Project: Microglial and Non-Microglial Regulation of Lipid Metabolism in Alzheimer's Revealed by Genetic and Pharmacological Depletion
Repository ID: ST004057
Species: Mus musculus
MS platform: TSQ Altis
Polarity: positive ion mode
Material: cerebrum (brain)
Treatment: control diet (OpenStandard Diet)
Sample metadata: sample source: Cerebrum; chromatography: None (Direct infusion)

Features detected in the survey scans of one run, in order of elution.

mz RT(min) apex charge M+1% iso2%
859.8 6.15 2.7e5 - - -
927.6 6.15 2.6e5 - - -
975.8 6.15 2.4e5 - - -
990.3 6.15 2.1e5 - - -
929.9 6.15 2.0e5 1 77 -
749.9 6.15 1.8e5 - - -
962.3 6.15 1.8e5 - - -
946.4 6.15 1.2e5 - - -
872.8 6.16 6.0e5 1 59 -
910.7 6.16 2.4e5 - - -
980.6 6.16 2.3e5 - - -
937.3 6.16 1.9e5 - - -
611.4 6.17 2.9e5 - - -
963.4 6.17 1.9e5 - - -
621.7 6.17 1.7e5 - - -
610.1 6.17 1.2e5 - - -
638.4 6.19 3.4e5 - - -
638.9 6.19 2.3e5 - - -
698.8 6.19 2.0e5 - - -
641.2 6.20 2.3e5 - - -
871.4 6.20 1.9e5 - - -
747.3 6.21 6.4e5 - - -
708.4 6.21 2.9e5 - - -
971.6 6.21 2.6e5 - - -
982.6 6.21 1.9e5 - - -
952.3 6.23 2.3e5 - - -
609.1 6.23 1.5e5 - - -
936.2 6.24 1.9e5 - - -
967.6 6.24 1.9e5 - - -
970.2 6.25 2.1e5 - - -
636.3 6.25 1.7e5 - - -
674.1 6.27 4.6e5 - - -
727.8 6.27 2.5e5 - - -
988.9 6.27 2.4e5 - - -
667.5 6.27 2.2e5 - - -
902.4 6.27 2.1e5 - - -
933.0 6.27 2.0e5 - - -
650.8 6.27 1.9e5 - - -
960.5 6.27 1.9e5 - - -
966.9 6.27 1.8e5 - - -
638.6 6.28 5.0e5 - - -
639.4 6.28 4.8e5 - - -
916.8 6.28 4.4e5 - - -
856.8 6.28 3.4e5 - - -
973.7 6.28 2.7e5 - - -
995.7 6.28 2.3e5 1 80 -
612.4 6.28 2.0e5 - - -
985.7 6.28 2.0e5 - - -
966.0 6.28 1.6e5 - - -
826.8 6.29 6.8e5 - - -
826.1 6.29 4.1e5 - - -
926.4 6.29 2.6e5 - - -
976.7 6.29 2.1e5 - - -
710.0 6.29 1.9e5 - - -
664.5 6.29 1.6e5 - - -
706.5 6.31 4.5e5 - - -
983.8 6.31 3.8e5 - - -
676.7 6.31 2.4e5 - - -
932.1 6.31 1.5e5 - - -
921.1 6.32 1.9e5 - - -
944.4 6.32 1.8e5 - - -
992.3 6.32 1.5e5 - - -
607.9 6.33 3.0e5 1 49 -
609.5 6.33 2.1e5 - - -
965.3 6.33 2.0e5 - - -
975.1 6.33 1.9e5 - - -
678.5 6.33 1.9e5 - - -
900.1 6.33 1.7e5 - - -
714.2 6.33 1.3e5 - - -
644.5 6.35 9.0e5 - - -
979.5 6.35 2.0e5 - - -
974.3 6.35 1.9e5 - - -
998.5 6.35 1.8e5 - - -
955.5 6.35 1.6e5 - - -
957.8 6.36 3.4e5 1 74 -
720.4 6.36 2.4e5 - - -
935.3 6.36 1.9e5 1 73 -
943.4 6.36 1.9e5 - - -
925.2 6.36 1.9e5 - - -
712.3 6.36 1.8e5 - - -
987.3 6.36 1.8e5 - - -
641.2 6.37 2.1e5 - - -
930.7 6.37 1.8e5 - - -
665.0 6.37 1.6e5 - - -
947.3 6.37 1.5e5 - - -
811.7 6.39 2.1e6 - - -
965.7 6.39 2.0e5 - - -
984.1 6.39 1.9e5 - - -
901.0 6.39 1.8e5 - - -
635.9 6.39 1.6e5 - - -
937.2 6.39 1.5e5 - - -
939.4 6.41 2.5e5 - - -
965.0 6.41 1.4e5 - - -
612.7 6.41 1.3e5 - - -
750.0 6.43 1.9e5 - - -
968.5 6.43 1.8e5 - - -
851.4 6.43 1.8e5 - - -
874.3 6.43 1.7e5 - - -
635.5 6.44 4.5e5 1 42 -
622.9 6.44 2.7e5 - - -
686.4 6.44 1.9e5 - - -
960.2 6.44 1.4e5 - - -
991.0 6.45 3.3e5 - - -
992.9 6.45 1.8e5 - - -
656.6 6.47 1.8e5 - - -
975.1 6.47 1.7e5 - - -
995.3 6.47 1.7e5 - - -
986.6 6.47 1.7e5 - - -
981.3 6.47 1.5e5 - - -
660.6 6.48 9.2e5 - - -
846.6 6.48 4.3e5 - - -
967.8 6.48 2.6e5 - - -
946.8 6.48 2.5e5 - - -
970.9 6.48 2.5e5 - - -
956.2 6.48 2.1e5 - - -
972.6 6.48 2.1e5 - - -
663.9 6.48 1.9e5 - - -
979.1 6.48 1.7e5 - - -
650.0 6.48 1.6e5 - - -
611.0 6.49 4.9e5 - - -
610.4 6.49 2.7e5 - - -
711.8 6.49 2.6e5 - - -
685.8 6.49 2.5e5 - - -
677.7 6.49 2.2e5 - - -
989.9 6.51 2.2e5 - - -
635.1 6.51 1.4e5 - - -
706.9 6.52 1.9e5 - - -
982.9 6.52 1.9e5 - - -
934.0 6.52 1.8e5 - - -
900.7 6.53 4.8e5 - - -
919.9 6.53 3.3e5 - - -
929.7 6.53 2.2e5 1 94 -
990.3 6.53 1.7e5 - - -
881.2 6.53 1.7e5 - - -
873.8 6.55 5.3e5 1 43 -
988.3 6.55 1.9e5 - - -
621.1 6.55 1.6e5 - - -
875.2 6.55 1.6e5 - - -
958.0 6.56 2.3e5 - - -
667.3 6.56 2.1e5 - - -
977.4 6.56 1.9e5 - - -
706.1 6.56 1.9e5 - - -
749.0 6.57 6.3e5 - - -
938.8 6.57 5.5e5 - - -
990.6 6.57 1.8e5 - - -
684.6 6.57 1.4e5 - - -
701.5 6.59 1.3e6 1 47 -
928.3 6.59 1.8e5 - - -
961.3 6.59 1.7e5 - - -
955.3 6.60 1.4e5 - - -
729.6 6.61 8.2e5 - - -
903.8 6.61 7.1e5 - - -
724.2 6.61 4.2e5 - - -
985.5 6.61 1.9e5 - - -
641.7 6.61 1.9e5 - - -
965.2 6.61 1.3e5 - - -
948.2 6.61 1.3e5 - - -
939.7 6.63 8.6e5 - - -
976.5 6.63 1.8e5 - - -
608.7 6.63 9.3e4 - - -
852.3 6.64 2.4e5 - - -
989.5 6.64 1.6e5 - - -
640.2 6.64 1.6e5 - - -
620.7 6.65 3.8e5 - - -
899.9 6.65 2.7e5 - - -
874.0 6.65 2.0e5 - - -
638.2 6.65 1.6e5 - - -
651.5 6.67 3.0e5 - - -
652.4 6.67 3.0e5 - - -
937.4 6.67 2.6e5 - - -
652.8 6.67 2.1e5 - - -
722.5 6.68 1.3e6 - - -
845.2 6.68 2.2e5 - - -
902.0 6.68 2.1e5 - - -
828.9 6.69 2.5e5 - - -
909.4 6.69 2.2e5 - - -
672.6 6.71 1.1e6 - - -
960.1 6.71 1.6e5 - - -
611.2 6.72 8.0e5 - - -
657.1 6.72 1.6e5 - - -
984.8 6.73 3.1e5 - - -
981.6 6.73 1.8e5 - - -
997.2 6.73 1.7e5 - - -
975.3 6.73 1.7e5 - - -
851.2 6.73 1.3e5 - - -
952.8 6.75 4.6e5 - - -
972.5 6.75 2.6e5 1 64 -
952.2 6.75 2.2e5 - - -
994.1 6.75 1.9e5 - - -
608.7 6.75 8.2e4 - - -
854.1 6.76 2.4e5 - - -
666.8 6.76 1.8e5 - - -
920.4 6.76 1.5e5 - - -
638.1 6.76 1.2e5 - - -
606.7 6.77 1.8e5 - - -
676.1 6.77 1.7e5 - - -
642.3 6.77 1.7e5 - - -
876.0 6.77 1.4e5 - - -
973.8 6.79 5.1e5 - - -
905.5 6.79 3.6e5 - - -
